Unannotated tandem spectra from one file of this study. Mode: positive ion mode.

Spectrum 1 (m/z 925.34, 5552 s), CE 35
strong (>30%): 575.46 688.59 689.64 695.12 763.58 795.86 802.11 803.70 811.83 839.14 856.16 858.79 859.94 862.30 906.99 910.35
medium (5-30%): 460.40 468.20 485.49 701.20 752.13 805.73 835.50 841.99 857.14 863.17 909.36 913.06

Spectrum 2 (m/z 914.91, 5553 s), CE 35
strong (>30%): 460.42 575.41 688.55 695.01 695.72 751.78 753.45 791.84 803.56 829.07 852.37
medium (5-30%): 345.36 353.24 422.44 467.28 468.34 485.21 689.54 785.18 791.13 797.70 804.49 839.61 841.78 870.00 870.70 890.68 897.13

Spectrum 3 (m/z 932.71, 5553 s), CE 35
strong (>30%): 869.46 912.80 914.58 916.55 917.85 920.49
medium (5-30%): 345.35 688.53 760.14 768.25 769.07 797.47 803.43 809.01 809.68 814.48 849.23 855.75 859.37 863.89 864.61 865.96 870.26 872.72 888.97 890.52 891.64 915.25

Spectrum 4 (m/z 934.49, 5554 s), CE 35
strong (>30%): 688.62 694.89 723.67 772.48 803.51 804.87 810.39 869.79 871.66 890.68 918.04 918.85 921.86 922.53
medium (5-30%): 353.00 354.19 460.26 575.39 779.41 826.33 847.69 848.52 859.54 860.56 870.64 889.96 891.68 916.60

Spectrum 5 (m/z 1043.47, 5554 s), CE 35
strong (>30%): 325.35 745.82 887.58 897.48 909.08 925.08 929.16 979.99 982.48 990.39 1017.95 1025.72
medium (5-30%): 451.40 739.55 750.47 765.70 769.51 777.60 780.63 875.56 878.72 901.71 906.83 908.03 915.47 954.74 958.73 998.61

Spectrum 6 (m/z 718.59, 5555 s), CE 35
strong (>30%): 353.18 460.27 485.33 575.38 625.76 700.66 702.98 704.64 705.41 709.80
medium (5-30%): 258.12 325.32 450.30 467.45 468.31 595.58 630.70 654.11 655.35 673.78 674.48 675.57 697.92 699.62 701.93 703.85 706.33 708.56

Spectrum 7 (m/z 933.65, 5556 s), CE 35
strong (>30%): 847.45 869.79 870.70 913.63 915.34 916.97 921.16
medium (5-30%): 575.45 688.65 751.56 752.56 769.07 772.18 778.53 797.52 798.69 803.70 842.84 857.94 859.97 864.85 865.93 889.99 890.69 891.71 918.06 922.08 922.94

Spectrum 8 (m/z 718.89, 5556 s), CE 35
strong (>30%): 467.36 575.50 626.03 654.60
medium (5-30%): 353.21 354.26 440.34 445.81 450.42 460.34 468.23 485.33 499.39 576.55 577.65 596.52 651.90 655.52 660.67 676.06 685.11 700.52 702.94 704.64 705.74 707.32 709.30 710.18

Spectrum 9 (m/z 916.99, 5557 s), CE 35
strong (>30%): 461.99 575.81 688.60 689.56 691.32 697.11 755.14 804.38 830.73 852.23 853.18
medium (5-30%): 345.19 470.36 577.74 611.22 628.23 633.00 634.60 690.51 750.23 777.99 786.65 805.51 842.73 845.50 871.78 891.37 907.65

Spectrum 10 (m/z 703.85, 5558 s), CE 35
strong (>30%): 575.47 640.98 685.19 689.14 690.80 691.93 694.54
medium (5-30%): 345.13 460.54 468.52 485.69 547.60 557.15 564.35 585.28 632.72 634.59 636.18 638.86 639.77 644.05 660.13 683.52 684.15 686.50 687.62 688.35 693.93

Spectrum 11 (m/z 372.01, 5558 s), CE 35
strong (>30%): 213.94 283.63 297.18 308.94 320.86 353.30 354.27
medium (5-30%): 231.91 252.14 258.40 265.01 284.46 285.92 300.67 301.96 303.00 305.08 310.64 315.95 322.37 326.15 329.88 330.93 344.33 345.85 347.83 348.87 351.42

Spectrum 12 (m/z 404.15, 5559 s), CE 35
strong (>30%): 386.65 387.26
medium (5-30%): 262.79 271.75 288.03 385.21 403.85
weak (<5%): 242.06 245.21 253.99 260.28 261.74 263.69 286.07 286.89 290.23 319.53 321.11 329.15 330.92 342.98 344.16 359.04 359.95 361.09 388.32 390.47 396.25

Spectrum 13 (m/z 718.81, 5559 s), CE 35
strong (>30%): 460.42 467.22 485.28 575.43 625.94 709.66
medium (5-30%): 353.25 440.26 450.27 468.34 576.44 577.43 586.51 651.33 654.15 655.02 658.39 660.65 675.90 698.88 700.07 701.47 702.65 703.73 704.97 705.93 706.65 707.48

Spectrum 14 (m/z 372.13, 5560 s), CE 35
strong (>30%): 174.70 283.94 301.85 311.74 315.99 331.02 353.34 354.19 356.12 359.66 361.82
medium (5-30%): 128.83 201.11 244.22 269.11 270.23 279.70 296.15 297.91 300.20 302.91 313.01 320.11 343.00 346.99 351.79 357.25 366.30

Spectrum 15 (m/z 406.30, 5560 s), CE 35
strong (>30%): 231.11 232.08 286.95 287.99 290.06 349.20 350.28 388.39 389.17
medium (5-30%): 183.11 208.33 273.90 275.35 278.00 279.27 285.09 315.84 332.42 334.87 342.16 345.46 348.44 362.02 363.06 379.15 381.01 398.70 406.06

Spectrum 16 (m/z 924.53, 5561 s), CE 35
strong (>30%): 460.41 688.57 689.33 694.92 803.69
medium (5-30%): 345.23 440.75 513.74 554.43 575.44 633.95 705.27 753.62 757.12 762.90 770.42 798.21 799.06 806.72 812.16 838.30 856.30 859.01 859.64 861.11 879.99 908.73 912.29

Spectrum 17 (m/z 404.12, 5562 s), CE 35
strong (>30%): 288.13 385.42 387.05
medium (5-30%): 245.20 253.90 260.84 262.79 271.64 273.11 276.30 281.26 282.10 305.41 319.93 321.78 329.42 330.29 334.20 340.08 346.37 348.35 359.51 360.80 380.92 386.35 388.44 397.84 403.85

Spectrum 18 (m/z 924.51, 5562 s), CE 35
strong (>30%): 513.15 575.19 688.58 695.13 751.51 762.83
medium (5-30%): 345.29 460.40 480.44 485.35 568.22 612.48 716.56 722.64 747.47 753.60 758.31 771.02 803.64 807.05 838.49 843.67 856.54 859.18 880.06 893.20 909.26 912.56

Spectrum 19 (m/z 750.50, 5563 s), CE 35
strong (>30%): 352.86 467.38 475.41 485.24 508.25 565.57 661.53 665.56 733.04 736.65 738.45
medium (5-30%): 240.04 354.27 355.25 388.24 408.98 422.28 440.31 450.29 468.26 575.42 588.62 621.89 672.12 708.60 733.91 734.91 740.98

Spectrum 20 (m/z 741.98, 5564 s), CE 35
strong (>30%): 725.81 730.25
medium (5-30%): 723.35 724.26
weak (<5%): 632.20 657.40 682.83 699.21 721.85 728.77 731.32

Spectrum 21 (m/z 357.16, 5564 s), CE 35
strong (>30%): 269.08 284.72 286.99 300.93
medium (5-30%): 229.29 266.78 271.09 281.11 282.99 285.81 292.98 301.96 305.28 312.31 313.03 315.03 315.92 319.02 330.07 331.21 334.28 336.71 338.52 339.45 344.83 346.75 348.62 357.06

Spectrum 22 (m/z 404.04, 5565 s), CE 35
strong (>30%): 253.99 262.93 287.18 288.12 360.35 385.13 386.28
medium (5-30%): 201.09 244.30 245.09 267.16 270.17 271.17 271.88 283.26 315.09 319.71 329.43 332.50 340.58 343.23 346.29 359.08 361.34 379.69 387.08 388.23 395.58

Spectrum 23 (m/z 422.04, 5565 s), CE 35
strong (>30%): 331.82 403.43 404.23 412.75 413.47
medium (5-30%): 171.07 285.31 287.23 288.24 300.28 302.09 317.99 329.20 330.12 332.79 348.81 349.69 360.28 361.58 362.63 363.97 365.98 378.16 379.34 380.39 383.18 405.21 421.91

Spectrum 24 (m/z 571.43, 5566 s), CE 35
strong (>30%): 232.82 298.22 349.87 421.31 426.12 445.69 458.40 471.42 497.04 500.66 510.91 514.85 553.45 554.39 562.37 563.89 571.12
medium (5-30%): 277.96 386.25 393.44 409.35 424.51 450.98 454.17 496.22 508.44 520.33 527.78

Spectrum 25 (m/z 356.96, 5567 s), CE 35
strong (>30%): 269.08 284.80 285.84 286.78 296.11 338.29 339.11 356.99
medium (5-30%): 230.17 247.00 266.89 268.00 283.07 297.20 298.98 300.12 301.01 312.19 314.01 315.08 315.88 324.54 329.18 336.31 337.01 337.62 349.05 354.15

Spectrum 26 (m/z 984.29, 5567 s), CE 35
strong (>30%): 508.54 711.86 737.41 805.72 833.96 842.18 850.92 866.89 921.85 965.64 966.25 969.71
medium (5-30%): 344.95 494.25 540.26 561.93 653.82 695.18 707.23 738.48 815.41 837.26 853.60 857.99 861.16 910.15 917.29 971.66

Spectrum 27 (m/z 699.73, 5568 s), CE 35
strong (>30%): 575.36 629.58
medium (5-30%): 345.51 353.29 446.03 446.96 447.95 455.71 460.44 467.46 485.30 539.97 576.50 583.68 584.78 619.33 623.89 626.89 636.18 638.37 639.21 654.40 655.49 684.60 686.45 687.90 688.61 689.53

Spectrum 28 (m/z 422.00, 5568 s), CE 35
strong (>30%): 403.48 404.22 412.87
medium (5-30%): 261.44 282.17 287.02 294.06 302.08 328.49 329.10 330.05 331.95 332.84 334.29 349.00 349.63 358.18 361.52 362.46 363.28 365.13 365.99 377.33 379.88 393.58 398.71 405.34 413.52

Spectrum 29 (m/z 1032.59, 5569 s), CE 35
strong (>30%): 922.45 941.68 962.26 995.24 1017.07 1021.55
medium (5-30%): 371.31 559.73 637.43 828.43 901.82 904.29 963.43 969.22 970.84 976.44
weak (<5%): 1008.39

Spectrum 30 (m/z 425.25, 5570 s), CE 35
strong (>30%): 289.01 407.30
medium (5-30%): 211.95 249.11 305.20 306.13 333.96 334.89 337.70 338.40 340.97 350.92 352.03 360.54 365.26 367.71 368.65 382.11 383.22 384.19 401.89 406.40 408.22 415.79 424.94
weak (<5%): 344.41 385.90 413.50
